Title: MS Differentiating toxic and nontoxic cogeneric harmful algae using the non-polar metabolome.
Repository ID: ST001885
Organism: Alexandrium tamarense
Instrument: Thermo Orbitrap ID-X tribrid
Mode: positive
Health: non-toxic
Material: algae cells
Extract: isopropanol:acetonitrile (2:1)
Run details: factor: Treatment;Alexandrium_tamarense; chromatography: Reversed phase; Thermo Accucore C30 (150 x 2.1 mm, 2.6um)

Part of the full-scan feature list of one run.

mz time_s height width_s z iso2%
894.573 135 3.6e5 4 1 -
680.473 135 3.4e6 3 1 9
816.490 135 2.5e6 6 1 -
803.434 135 2.0e6 3 1 -
798.479 135 2.0e6 3 1 -
371.101 135 1.9e6 3 1 16
582.207 135 1.8e6 3 1 25
694.489 135 1.2e6 4 1 -
487.361 135 1.2e6 3 - -
821.445 135 1.1e6 4 1 -
892.657 135 8.4e5 3 1 -
770.542 135 8.2e5 3 1 -
537.149 135 7.7e5 3 - -
736.479 135 7.5e5 4 1 -
936.683 135 6.6e5 3 1 -
847.487 135 5.2e5 4 - -
713.480 135 4.7e5 2 - -
816.562 135 4.4e5 7 1 -
270.316 135 4.2e5 2 - -
848.588 135 3.4e5 3 - -
892.555 136 3.3e6 5 1 18
443.334 136 1.5e6 2 1 -
802.547 136 1.3e6 3 1 -
641.144 136 8.7e5 3 1 48
466.410 136 6.6e5 3 - -
906.570 136 6.5e5 2 - -
719.212 136 5.8e5 3 1 31
797.568 136 5.5e5 3 1 -
421.352 136 4.7e5 3 - -
765.457 136 4.3e5 6 1 -
1345.816 136 3.9e5 3 - -
676.181 136 3.8e5 3 1 42
694.521 136 3.5e5 4 2 -
691.467 136 3.4e5 4 2 -
381.420 136 1.8e6 3 1 -
848.631 136 1.3e6 3 1 -
676.500 136 7.9e5 3 1 -
399.308 136 5.3e5 4 - -
932.573 136 4.0e5 7 1 -
998.524 136 3.7e5 7 - -
